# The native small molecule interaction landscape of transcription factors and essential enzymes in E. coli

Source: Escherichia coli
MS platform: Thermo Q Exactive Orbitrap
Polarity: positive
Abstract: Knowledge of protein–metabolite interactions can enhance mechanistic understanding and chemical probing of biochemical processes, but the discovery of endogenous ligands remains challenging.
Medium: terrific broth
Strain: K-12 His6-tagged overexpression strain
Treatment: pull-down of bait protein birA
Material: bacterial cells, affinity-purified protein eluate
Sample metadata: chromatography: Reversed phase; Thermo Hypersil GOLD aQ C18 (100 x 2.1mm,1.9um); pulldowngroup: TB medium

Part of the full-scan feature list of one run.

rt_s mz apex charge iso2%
511 118.087 1.3e6 - -
511 704.529 5.6e5 - -
511 639.406 5.2e5 - -
512 630.492 4.3e6 1 9
512 646.487 2.9e6 1 -
512 660.503 6.2e5 1 -
512 616.477 4.1e5 - -
512 551.354 3.2e5 - -
512 118.225 2.6e5 - -
514 602.461 1.5e6 1 -
514 586.466 1.3e6 1 -
514 558.435 5.5e5 - -
514 572.451 4.1e5 - -
514 514.409 2.3e5 - -
515 117.986 3.5e5 - -
515 1377.092 1.5e5 - -
516 235.144 9.7e5 - -
516 301.214 8.3e5 - -
516 516.315 5.8e5 - -
516 240.222 2.5e5 - -
517 223.254 6.8e5 - -
517 118.148 4.5e5 - -
517 283.173 4.1e5 - -
517 532.421 2.8e5 - -
517 504.391 2.2e5 - -
518 317.209 7.5e5 - -
518 450.319 3.0e5 - -
518 776.585 2.9e5 - -
518 249.253 2.5e5 - -
519 487.404 3.2e5 - -
519 164.143 2.4e5 - -
521 118.088 1.8e6 - -
522 285.289 8.7e5 - -
522 333.204 4.1e5 - -
522 732.560 3.6e5 - -
522 199.216 3.0e5 - -
522 704.529 2.9e5 - -
523 561.428 2.2e6 - -
523 128.143 3.1e5 - -
523 146.154 2.7e5 - -
523 518.310 2.7e5 - -
523 792.580 2.4e5 - -
524 118.157 1.9e6 - -
524 118.164 3.1e5 - -
525 235.334 1.2e6 - -
525 688.534 3.8e5 - -
525 748.554 2.4e5 - -
526 235.144 9.0e5 - -
526 298.346 3.7e5 - -
530 238.245 7.0e5 - -
530 503.387 6.2e5 - -
530 269.185 4.1e5 - -
531 118.089 1.5e6 - -
532 738.424 1.3e7 1 12
532 754.419 1.2e7 1 -
532 121.130 2.1e5 - -
533 118.260 2.7e5 - -
534 118.020 3.3e5 - -
536 421.272 3.2e5 - -
536 234.855 2.3e5 - -
538 576.447 5.5e5 - -
539 118.089 2.1e6 - -
539 235.141 1.4e6 - -
539 546.436 3.3e5 - -
539 1377.091 2.3e5 - -
540 118.157 1.8e6 - -
541 156.078 2.1e6 - -
541 155.154 3.1e5 - -
541 307.258 2.9e5 - -
541 118.225 2.4e5 - -
543 562.431 8.2e5 - -
544 471.409 2.3e5 - -
546 118.156 1.5e6 - -
548 240.222 2.5e5 - -
551 118.089 1.8e6 - -
552 121.130 2.2e5 - -
553 118.151 3.2e5 - -
554 118.156 1.8e6 - -
554 235.331 1.1e6 - -
554 118.091 5.2e5 - -
557 118.225 2.5e5 - -
557 181.105 1.7e5 - -
558 471.409 3.5e5 - -
559 118.020 2.1e5 - -
561 118.259 3.9e5 - -
561 222.148 2.5e5 - -
561 121.130 2.3e5 - -
562 156.078 1.3e6 - -
562 249.253 2.5e5 - -
565 278.252 2.4e5 - -
566 118.087 1.3e6 - -
567 235.143 1.1e6 - -
567 518.311 1.6e5 - -
572 487.405 2.3e5 - -
573 1295.907 1.7e6 - -
573 1297.911 3.5e5 - -
574 118.087 1.1e6 - -
575 235.331 9.4e5 - -
575 118.225 2.6e5 - -
576 1278.909 1.2e6 1 46
576 1296.909 7.8e5 - -
577 1294.903 2.1e6 - -
580 282.238 1.9e5 - -
585 140.104 3.8e6 - -
585 156.078 2.7e6 - -
585 313.320 1.3e6 - -
585 118.091 2.5e5 - -
589 118.089 1.6e6 - -
589 501.406 7.7e5 - -
589 314.324 4.2e5 - -
589 164.143 2.4e5 - -
